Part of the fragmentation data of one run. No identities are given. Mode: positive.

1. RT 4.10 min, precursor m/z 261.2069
| m/z | rel. int. |
|---|---|
| 81.0688 | 6 |
| 85.1019 | 10 |
| 95.0835 | 15 |
| 107.0884 | 4 |
| 132.0949 | 4 |
| 137.1300 | 5 |
| 148.0709 | 5 |
| 155.1442 | 10 |
| 198.7950 | 5 |
| 198.8149 | 4 |
| 199.1712 | 100 |
| 199.2084 | 4 |
| 200.1727 | 6 |
| 201.0911 | 3 |
| 201.1637 | 3 |
| 219.1328 | 5 |

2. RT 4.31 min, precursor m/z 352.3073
| m/z | rel. int. |
|---|---|
| 83.0895 | 11 |
| 85.1023 | 22 |
| 89.0596 | 79 |
| 95.0885 | 10 |
| 99.1207 | 11 |
| 107.0876 | 9 |
| 121.0690 | 19 |
| 125.0791 | 6 |
| 133.0880 | 62 |
| 141.1678 | 18 |
| 145.0986 | 8 |
| 151.0971 | 12 |
| 151.1555 | 11 |
| 152.1052 | 7 |
| 153.1306 | 10 |
| 160.0764 | 9 |
| 172.1238 | 8 |
| 177.1080 | 17 |
| 178.1169 | 8 |
| 185.1889 | 15 |
| 191.0911 | 7 |
| 195.1256 | 43 |
| 201.1248 | 7 |
| 226.1335 | 6 |
| 229.2147 | 7 |
| 233.1861 | 8 |
| 234.2080 | 6 |
| 235.2088 | 9 |
| 291.1920 | 16 |
| 291.2492 | 19 |
| 297.1284 | 8 |
| 307.1994 | 7 |
| 307.2981 | 8 |
| 332.2630 | 7 |
| 335.2793 | 100 |
| 350.1394 | 6 |

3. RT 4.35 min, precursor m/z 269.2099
| m/z | rel. int. |
|---|---|
| 81.0698 | 14 |
| 86.0679 | 3 |
| 95.0913 | 4 |
| 98.9833 | 4 |
| 105.0429 | 6 |
| 109.1033 | 7 |
| 113.0932 | 4 |
| 121.1005 | 7 |
| 135.1205 | 6 |
| 136.1200 | 4 |
| 137.1274 | 6 |
| 151.1476 | 3 |
| 191.0794 | 1 |
| 191.1816 | 18 |
| 192.1809 | 3 |
| 202.2136 | 5 |
| 206.2004 | 3 |
| 209.1918 | 7 |
| 210.1860 | 5 |
| 213.0613 | 3 |
| 213.1167 | 3 |
| 269.2109 | 100 |

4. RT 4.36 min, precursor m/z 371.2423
| m/z | rel. int. |
|---|---|
| 81.0668 | 3 |
| 82.0725 | 4 |
| 91.0543 | 4 |
| 107.0857 | 3 |
| 121.0666 | 11 |
| 123.0938 | 3 |
| 123.1143 | 3 |
| 129.0558 | 4 |
| 135.1180 | 5 |
| 136.0592 | 4 |
| 137.0607 | 4 |
| 137.0958 | 4 |
| 147.1221 | 6 |
| 149.1338 | 4 |
| 150.1378 | 3 |
| 151.1036 | 5 |
| 157.1018 | 3 |
| 159.1154 | 4 |
| 161.0624 | 5 |
| 163.1487 | 4 |
| 173.8623 | 4 |
| 195.1384 | 5 |
| 205.2063 | 4 |
| 209.1588 | 4 |
| 226.1832 | 4 |
| 227.1709 | 3 |
| 237.1921 | 4 |
| 249.1888 | 7 |
| 251.2030 | 6 |
| 285.1101 | 3 |
| 293.2038 | 3 |
| 309.2183 | 3 |
| 369.1955 | 3 |
| 369.2456 | 6 |
| 369.3598 | 4 |
| 371.2419 | 100 |

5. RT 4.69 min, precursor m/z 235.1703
| m/z | rel. int. |
|---|---|
| 81.0709 | 2 |
| 119.0724 | 1 |
| 123.0420 | 1 |
| 135.0432 | 1 |
| 163.0791 | 4 |
| 179.1077 | 17 |
| 180.1135 | 1 |
| 235.1714 | 100 |

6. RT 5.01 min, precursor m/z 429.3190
| m/z | rel. int. |
|---|---|
| 87.0432 | 1 |
| 89.0606 | 1 |
| 90.9419 | 1 |
| 95.0848 | 1 |
| 97.1021 | 1 |
| 109.1021 | 1 |
| 117.0688 | 1 |
| 145.1031 | 1 |
| 151.0754 | 15 |
| 152.0796 | 1 |
| 163.1134 | 1 |
| 165.0920 | 2 |
| 165.1274 | 1 |
| 188.0845 | 1 |
| 189.1633 | 1 |
| 190.0981 | 1 |
| 191.1069 | 7 |
| 203.1054 | 1 |
| 205.1242 | 2 |
| 257.1461 | 1 |
| 332.3228 | 1 |
| 409.3463 | 1 |
| 422.7487 | 1 |
| 429.3197 | 100 |

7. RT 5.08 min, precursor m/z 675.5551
| m/z | rel. int. |
|---|---|
| 81.0696 | 2 |
| 83.0860 | 4 |
| 85.1024 | 3 |
| 97.0647 | 2 |
| 97.1019 | 5 |
| 107.0864 | 3 |
| 111.0825 | 2 |
| 111.1179 | 3 |
| 121.1016 | 6 |
| 125.0958 | 4 |
| 129.0917 | 3 |
| 135.1188 | 5 |
| 139.1129 | 4 |
| 149.1334 | 5 |
| 153.1274 | 3 |
| 161.1324 | 3 |
| 163.1471 | 4 |
| 167.1439 | 3 |
| 171.1373 | 3 |
| 177.1648 | 3 |
| 181.1583 | 2 |
| 185.1528 | 3 |
| 191.1791 | 2 |
| 199.1693 | 2 |
| 213.1848 | 3 |
| 247.2429 | 10 |
| 248.2446 | 4 |
| 265.2538 | 34 |
| 266.2541 | 5 |
| 283.2639 | 100 |
| 284.2668 | 17 |
| 339.2703 | 3 |
| 357.2775 | 10 |
| 358.2825 | 3 |
| 375.2867 | 3 |
| 673.4531 | 4 |

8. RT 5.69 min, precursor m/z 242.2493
| m/z | rel. int. |
|---|---|
| 85.1009 | 2 |
| 133.0979 | 3 |
| 139.1533 | 2 |
| 242.2497 | 100 |

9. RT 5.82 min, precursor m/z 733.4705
| m/z | rel. int. |
|---|---|
| 117.0923 | 1 |
| 171.1372 | 2 |
| 199.1703 | 3 |
| 283.2655 | 3 |
| 284.2676 | 3 |
| 363.1642 | 1 |
| 393.2083 | 1 |
| 407.1877 | 1 |
| 451.2148 | 3 |
| 477.2264 | 1 |
| 495.2424 | 1 |
| 675.4655 | 6 |
| 676.4680 | 2 |
| 729.5090 | 1 |
| 730.5063 | 1 |
| 731.5068 | 1 |
| 733.4713 | 100 |

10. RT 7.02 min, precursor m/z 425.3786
| m/z | rel. int. |
|---|---|
| 79.0547 | 29 |
| 81.0680 | 18 |
| 86.0947 | 45 |
| 93.0709 | 27 |
| 95.0850 | 28 |
| 105.0684 | 22 |
| 109.0993 | 23 |
| 119.0849 | 26 |
| 121.1012 | 48 |
| 123.1150 | 43 |
| 133.0988 | 28 |
| 137.1349 | 33 |
| 145.0999 | 22 |
| 147.1115 | 19 |
| 147.1240 | 20 |
| 149.1299 | 35 |
| 159.1227 | 28 |
| 163.1470 | 32 |
| 165.0921 | 46 |
| 171.1209 | 17 |
| 175.1440 | 32 |
| 185.1361 | 17 |
| 203.1813 | 22 |
| 205.1273 | 27 |
| 205.1848 | 23 |
| 219.1757 | 16 |
| 219.2081 | 39 |
| 231.1707 | 40 |
| 245.1920 | 23 |
| 257.1857 | 16 |
| 266.2092 | 17 |
| 283.2058 | 17 |
| 285.2203 | 19 |
| 325.2518 | 19 |
| 423.3654 | 55 |
| 425.3795 | 100 |

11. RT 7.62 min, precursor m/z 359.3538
| m/z | rel. int. |
|---|---|
| 81.0698 | 5 |
| 85.1021 | 6 |
| 89.0587 | 53 |
| 107.0715 | 100 |
| 109.0735 | 3 |
| 109.0922 | 5 |
| 127.1503 | 6 |
| 145.1084 | 8 |
| 163.1114 | 3 |
| 183.1182 | 3 |
| 187.8822 | 4 |
| 209.1507 | 4 |
| 227.2047 | 4 |
| 229.1877 | 5 |
| 239.2738 | 5 |
| 279.2072 | 5 |
| 290.1898 | 5 |
| 316.2739 | 4 |
| 357.1807 | 3 |
| 357.3184 | 36 |

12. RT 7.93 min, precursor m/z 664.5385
| m/z | rel. int. |
|---|---|
| 83.0862 | 2 |
| 86.0598 | 4 |
| 99.0803 | 4 |
| 114.0988 | 3 |
| 115.1109 | 4 |
| 117.0905 | 16 |
| 123.1166 | 4 |
| 161.1378 | 2 |
| 171.1386 | 93 |
| 172.1413 | 11 |
| 175.1317 | 10 |
| 199.1308 | 4 |
| 199.1705 | 7 |
| 200.1453 | 2 |
| 227.2028 | 79 |
| 228.2020 | 22 |
| 255.2342 | 16 |
| 283.2650 | 100 |
| 284.2691 | 21 |
| 309.2744 | 6 |
| 311.2934 | 3 |
| 327.2871 | 4 |
| 359.2697 | 4 |
| 367.3619 | 7 |
| 368.3737 | 3 |
| 413.2491 | 4 |
| 421.2674 | 2 |
| 469.3202 | 7 |
| 522.4797 | 3 |
| 523.4505 | 3 |
| 547.5712 | 2 |
| 550.4248 | 6 |
| 576.4615 | 3 |
| 661.5312 | 5 |
| 662.6026 | 5 |
| 664.5331 | 36 |

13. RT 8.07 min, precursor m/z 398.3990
| m/z | rel. int. |
|---|---|
| 81.0697 | 5 |
| 83.0849 | 5 |
| 87.0288 | 5 |
| 92.0583 | 7 |
| 95.0849 | 4 |
| 99.1169 | 4 |
| 101.0969 | 5 |
| 111.1164 | 10 |
| 119.0476 | 4 |
| 125.1329 | 4 |
| 137.0589 | 8 |
| 140.1125 | 5 |
| 147.1142 | 5 |
| 149.1330 | 6 |
| 152.1498 | 5 |
| 155.1795 | 4 |
| 157.0931 | 7 |
| 174.1366 | 5 |
| 175.1193 | 6 |
| 177.0961 | 4 |
| 180.1862 | 7 |
| 189.0479 | 4 |
| 189.0928 | 4 |
| 193.1957 | 6 |
| 203.1353 | 6 |
| 255.8803 | 5 |
| 257.2253 | 4 |
| 259.2032 | 5 |
| 337.1764 | 5 |
| 352.2684 | 4 |
| 354.3331 | 4 |
| 379.3349 | 5 |
| 380.3835 | 7 |
| 381.3843 | 12 |
| 396.2730 | 5 |
| 398.3995 | 100 |

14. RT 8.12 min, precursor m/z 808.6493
| m/z | rel. int. |
|---|---|
| 117.0905 | 1 |
| 171.1388 | 23 |
| 172.1415 | 2 |
| 175.1358 | 1 |
| 199.1714 | 6 |
| 227.2006 | 46 |
| 228.2037 | 5 |
| 229.2149 | 1 |
| 255.2332 | 54 |
| 256.2356 | 9 |
| 283.2630 | 6 |
| 311.2941 | 23 |
| 312.2955 | 3 |
| 808.6522 | 100 |

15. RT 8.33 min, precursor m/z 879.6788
| m/z | rel. int. |
|---|---|
| 227.2015 | 66 |
| 228.2045 | 9 |
| 255.2327 | 100 |
| 256.2362 | 16 |
| 283.2639 | 66 |
| 284.2678 | 14 |

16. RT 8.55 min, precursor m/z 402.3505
| m/z | rel. int. |
|---|---|
| 81.0713 | 1 |
| 97.1022 | 1 |
| 107.0503 | 1 |
| 108.0561 | 1 |
| 109.0670 | 2 |
| 111.1168 | 1 |
| 121.0659 | 3 |
| 123.0434 | 1 |
| 124.0544 | 1 |
| 125.1368 | 1 |
| 134.0736 | 1 |
| 136.0523 | 7 |
| 137.0599 | 23 |
| 138.0672 | 8 |
| 139.0708 | 1 |
| 149.0620 | 1 |
| 149.0979 | 1 |
| 150.0683 | 3 |
| 159.0815 | 1 |
| 163.0748 | 2 |
| 177.0913 | 18 |
| 178.0951 | 2 |
| 191.1059 | 3 |
| 192.1127 | 1 |
| 206.1301 | 1 |
| 400.3710 | 2 |
| 402.3502 | 100 |

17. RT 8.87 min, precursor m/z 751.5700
| m/z | rel. int. |
|---|---|
| 199.1711 | 1 |
| 227.2019 | 9 |
| 228.2037 | 3 |
| 255.2347 | 2 |
| 256.2361 | 1 |
| 283.2639 | 6 |
| 284.2414 | 1 |
| 284.2684 | 1 |
| 285.2759 | 1 |
| 309.2799 | 1 |
| 310.2800 | 2 |
| 311.2932 | 1 |
| 469.3112 | 1 |
| 748.5323 | 1 |
| 748.6295 | 19 |
| 749.5139 | 1 |
| 749.6337 | 8 |
| 751.5702 | 100 |

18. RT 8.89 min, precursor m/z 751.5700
| m/z | rel. int. |
|---|---|
| 87.0430 | 1 |
| 93.0749 | 1 |
| 105.0743 | 1 |
| 121.1099 | 1 |
| 172.1357 | 1 |
| 173.0969 | 1 |
| 175.1396 | 1 |
| 184.0791 | 1 |
| 185.1164 | 1 |
| 192.1071 | 1 |
| 197.1372 | 1 |
| 199.1664 | 1 |
| 200.1717 | 1 |
| 209.1060 | 1 |
| 227.2024 | 8 |
| 228.2075 | 1 |
| 255.2396 | 2 |
| 256.2377 | 1 |
| 262.2007 | 1 |
| 278.1516 | 1 |
| 281.2524 | 1 |
| 282.2896 | 1 |
| 283.2675 | 7 |
| 284.2658 | 4 |
| 309.2838 | 2 |
| 310.2801 | 2 |
| 311.2950 | 3 |
| 350.2226 | 1 |
| 420.3901 | 1 |
| 664.8034 | 1 |
| 747.5322 | 1 |
| 747.6238 | 1 |
| 748.6300 | 11 |
| 749.6289 | 7 |
| 750.0115 | 1 |
| 751.5693 | 100 |

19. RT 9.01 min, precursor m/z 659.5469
| m/z | rel. int. |
|---|---|
| 81.0719 | 2 |
| 95.0835 | 3 |
| 105.0716 | 2 |
| 123.1162 | 2 |
| 133.1001 | 2 |
| 135.1181 | 3 |
| 147.1202 | 2 |
| 199.1676 | 13 |
| 200.1689 | 2 |
| 227.2009 | 100 |
| 228.2051 | 12 |
| 255.2312 | 43 |
| 256.2343 | 6 |
| 283.2624 | 97 |
| 284.2659 | 18 |
| 309.2751 | 3 |
| 310.2792 | 2 |
| 311.2932 | 14 |
| 312.2950 | 4 |
| 337.2523 | 2 |
| 355.2616 | 3 |
| 356.2696 | 7 |
| 357.2778 | 17 |
| 358.2829 | 5 |

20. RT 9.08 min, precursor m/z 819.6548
| m/z | rel. int. |
|---|---|
| 227.2003 | 100 |
| 228.2038 | 15 |
| 255.2317 | 55 |
| 256.2353 | 9 |
| 283.2630 | 52 |
| 284.2666 | 8 |
| 311.2946 | 93 |
| 312.2967 | 21 |
| 313.3013 | 2 |

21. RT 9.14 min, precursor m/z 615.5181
| m/z | rel. int. |
|---|---|
| 83.0838 | 2 |
| 95.0874 | 3 |
| 105.0748 | 3 |
| 163.1503 | 2 |
| 196.1438 | 2 |
| 199.1758 | 3 |
| 227.2009 | 97 |
| 228.2031 | 14 |
| 241.2114 | 2 |
| 255.2325 | 61 |
| 256.2372 | 7 |
| 262.2528 | 4 |
| 264.2383 | 2 |
| 264.2704 | 4 |
| 283.2637 | 100 |
| 284.2680 | 20 |
| 285.2698 | 2 |
| 311.2922 | 9 |
| 357.2792 | 11 |
| 598.5778 | 2 |
| 613.3512 | 2 |

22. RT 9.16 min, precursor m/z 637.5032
| m/z | rel. int. |
|---|---|
| 95.0858 | 6 |
| 97.1060 | 5 |
| 117.0907 | 3 |
| 135.1163 | 8 |
| 146.1111 | 4 |
| 147.1182 | 4 |
| 149.1340 | 4 |
| 159.1149 | 4 |
| 189.1632 | 3 |
| 215.1833 | 4 |
| 225.1654 | 3 |
| 227.2036 | 8 |
| 236.2403 | 9 |
| 247.1780 | 3 |
| 250.2462 | 9 |
| 252.2657 | 7 |
| 253.2724 | 5 |
| 264.2700 | 49 |
| 265.2720 | 13 |
| 282.2824 | 4 |
| 283.2709 | 7 |
| 309.2746 | 10 |
| 311.3019 | 5 |
| 339.2641 | 7 |
| 355.2598 | 4 |
| 356.3561 | 4 |
| 357.2816 | 29 |
| 358.2809 | 19 |
| 590.5964 | 4 |
| 602.5835 | 21 |
| 603.5890 | 7 |
| 616.6035 | 5 |
| 619.6328 | 4 |
| 620.5970 | 22 |
| 621.6031 | 9 |
| 637.4995 | 100 |

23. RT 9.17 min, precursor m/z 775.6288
| m/z | rel. int. |
|---|---|
| 95.0908 | 2 |
| 227.2011 | 72 |
| 228.2056 | 10 |
| 255.1983 | 3 |
| 255.2319 | 100 |
| 256.2372 | 24 |
| 257.2415 | 3 |
| 283.2639 | 79 |
| 284.2663 | 17 |
| 302.0654 | 2 |
| 311.2951 | 68 |
| 312.2982 | 17 |

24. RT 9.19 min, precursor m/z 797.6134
| m/z | rel. int. |
|---|---|
| 227.2020 | 1 |
| 228.2055 | 1 |
| 255.2318 | 1 |
| 256.2404 | 1 |
| 283.2624 | 1 |
| 284.2643 | 1 |
| 309.2842 | 1 |
| 311.2958 | 1 |
| 312.3035 | 1 |
| 793.6588 | 2 |
| 794.6541 | 1 |
| 797.6124 | 100 |

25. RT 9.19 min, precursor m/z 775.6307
| m/z | rel. int. |
|---|---|
| 133.0900 | 3 |
| 227.2011 | 100 |
| 228.2031 | 15 |
| 255.2325 | 76 |
| 256.2333 | 10 |
| 283.2638 | 72 |
| 284.2649 | 9 |
| 311.2964 | 91 |
| 312.2985 | 20 |
| 313.3047 | 4 |
| 713.6010 | 2 |

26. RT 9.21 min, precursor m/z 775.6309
| m/z | rel. int. |
|---|---|
| 123.1193 | 3 |
| 133.0835 | 3 |
| 227.2016 | 72 |
| 228.2026 | 10 |
| 255.2329 | 37 |
| 256.2332 | 7 |
| 269.9051 | 3 |
| 271.2247 | 3 |
| 283.2655 | 45 |
| 284.2664 | 5 |
| 311.2957 | 100 |
| 312.2997 | 20 |
| 313.3052 | 3 |
| 327.3035 | 3 |

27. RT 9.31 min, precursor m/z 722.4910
| m/z | rel. int. |
|---|---|
| 133.1026 | 3 |
| 147.1140 | 4 |
| 199.8865 | 5 |
| 233.0312 | 8 |
| 251.0511 | 18 |
| 283.2840 | 4 |
| 307.1079 | 8 |
| 308.1139 | 4 |
| 327.0768 | 38 |
| 328.0815 | 7 |
| 328.2025 | 3 |
| 351.2343 | 4 |
| 383.1392 | 38 |
| 384.1461 | 5 |
| 439.2008 | 61 |
| 440.2069 | 24 |
| 441.2149 | 4 |
| 495.2686 | 84 |
| 496.2716 | 17 |
| 497.2668 | 5 |
| 498.2729 | 4 |
| 546.4601 | 4 |
| 551.3262 | 38 |
| 552.3151 | 6 |
| 607.2424 | 4 |
| 607.3860 | 28 |
| 608.3916 | 20 |
| 609.4177 | 5 |
| 663.3638 | 4 |
| 663.4532 | 100 |
| 663.6355 | 3 |
| 664.4582 | 57 |
| 665.4530 | 6 |
| 685.4363 | 7 |
| 686.4445 | 7 |
| 719.5729 | 4 |

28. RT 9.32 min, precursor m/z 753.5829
| m/z | rel. int. |
|---|---|
| 146.1143 | 1 |
| 178.1189 | 1 |
| 227.1977 | 2 |
| 228.2072 | 1 |
| 255.2227 | 1 |
| 283.2624 | 1 |
| 284.2703 | 2 |
| 309.2809 | 2 |
| 309.6721 | 1 |
| 309.7302 | 1 |
| 384.2613 | 1 |
| 423.3409 | 1 |
| 469.2834 | 1 |
| 492.4704 | 1 |
| 494.1343 | 1 |
| 607.4051 | 1 |
| 682.9661 | 1 |
| 684.3552 | 1 |
| 703.5031 | 1 |
| 737.9562 | 1 |
| 749.6689 | 1 |
| 750.4964 | 1 |
| 750.5893 | 1 |
| 750.9264 | 1 |
| 753.5833 | 100 |

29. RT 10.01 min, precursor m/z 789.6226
| m/z | rel. int. |
|---|---|
| 87.0447 | 2 |
| 97.0649 | 1 |
| 108.0864 | 1 |
| 109.1006 | 1 |
| 117.0907 | 1 |
| 123.1158 | 1 |
| 127.1471 | 1 |
| 175.1281 | 1 |
| 184.0796 | 1 |
| 195.0955 | 1 |
| 251.2733 | 1 |
| 283.2633 | 1 |
| 293.1140 | 1 |
| 297.2830 | 1 |
| 306.2988 | 1 |
| 309.2781 | 2 |
| 310.2776 | 2 |
| 311.2926 | 2 |
| 312.2808 | 1 |
| 327.3014 | 1 |
| 347.2467 | 1 |
| 445.4054 | 1 |
| 507.3442 | 1 |
| 579.9508 | 1 |
| 622.6184 | 1 |
| 645.7538 | 1 |
| 709.6783 | 1 |
| 714.9477 | 1 |
| 785.6537 | 1 |
| 786.5770 | 1 |
| 786.6285 | 1 |
| 786.6864 | 1 |
| 787.6240 | 1 |
| 787.6700 | 1 |
| 787.7102 | 1 |
| 789.6228 | 100 |

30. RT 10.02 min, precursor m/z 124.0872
| m/z | rel. int. |
|---|---|
| 83.0567 | 5 |
| 124.0891 | 100 |

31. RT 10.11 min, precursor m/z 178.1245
| m/z | rel. int. |
|---|---|
| 91.0550 | 9 |
| 119.0500 | 26 |
| 139.0985 | 4 |
| 178.1242 | 100 |

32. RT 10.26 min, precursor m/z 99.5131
| m/z | rel. int. |
|---|---|
| 78.0032 | 7 |
| 78.9987 | 6 |
| 87.0022 | 17 |
| 87.0802 | 5 |
| 88.0040 | 6 |
| 96.0095 | 31 |
| 97.0113 | 100 |
| 97.1038 | 8 |
| 98.0082 | 8 |

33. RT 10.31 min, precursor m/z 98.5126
| m/z | rel. int. |
|---|---|
| 74.9387 | 3 |
| 86.0067 | 23 |
| 87.0054 | 100 |
| 88.0063 | 10 |
| 90.9478 | 4 |
| 94.0288 | 8 |
| 95.0120 | 17 |
| 96.0099 | 57 |
| 97.0107 | 37 |

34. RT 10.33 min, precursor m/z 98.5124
| m/z | rel. int. |
|---|---|
| 81.0528 | 10 |
| 86.0078 | 7 |
| 87.0043 | 83 |
| 88.0047 | 10 |
| 90.9452 | 8 |
| 95.0129 | 25 |
| 96.0094 | 100 |
| 97.0116 | 18 |

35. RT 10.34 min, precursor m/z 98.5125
| m/z | rel. int. |
|---|---|
| 86.0060 | 7 |
| 87.0028 | 29 |
| 88.0051 | 7 |
| 90.9476 | 15 |
| 93.1012 | 12 |
| 94.9337 | 8 |
| 94.9572 | 7 |
| 95.0121 | 12 |
| 95.1339 | 5 |
| 96.0092 | 100 |
| 97.0107 | 17 |

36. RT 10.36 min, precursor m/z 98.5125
| m/z | rel. int. |
|---|---|
| 74.9506 | 9 |
| 77.9948 | 6 |
| 86.0082 | 8 |
| 87.0040 | 58 |
| 92.9520 | 10 |
| 95.0078 | 17 |
| 96.0104 | 100 |

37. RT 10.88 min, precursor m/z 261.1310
| m/z | rel. int. |
|---|---|
| 154.9399 | 9 |
| 160.9456 | 9 |
| 161.0531 | 16 |
| 199.1438 | 13 |
| 199.1695 | 8 |
| 201.8700 | 11 |
| 207.8779 | 13 |
| 214.8921 | 8 |
| 214.9360 | 10 |
| 224.9310 | 16 |
| 237.9482 | 26 |
| 261.1321 | 100 |

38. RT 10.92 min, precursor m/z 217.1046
| m/z | rel. int. |
|---|---|
| 125.9771 | 9 |
| 131.9734 | 23 |
| 135.9130 | 11 |
| 150.9806 | 11 |
| 169.9490 | 20 |
| 173.0791 | 9 |
| 176.9830 | 17 |
| 195.8717 | 14 |
| 198.1610 | 12 |
| 212.9499 | 5 |
| 217.1057 | 100 |

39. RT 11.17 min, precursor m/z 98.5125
| m/z | rel. int. |
|---|---|
| 87.0057 | 57 |
| 90.9467 | 15 |
| 96.0104 | 100 |
| 96.1549 | 11 |
| 96.4055 | 5 |

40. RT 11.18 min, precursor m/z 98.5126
| m/z | rel. int. |
|---|---|
| 77.9961 | 10 |
| 86.0058 | 11 |
| 87.0037 | 62 |
| 95.0122 | 16 |
| 96.0099 | 100 |

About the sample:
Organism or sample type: Homo sapiens
Acquired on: maXis
Preparation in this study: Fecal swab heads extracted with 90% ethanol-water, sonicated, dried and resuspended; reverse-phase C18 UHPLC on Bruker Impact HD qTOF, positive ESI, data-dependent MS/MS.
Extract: 90% ethanol-water
Material: feces (swab extract)
Data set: AMG Veg 500 09222016
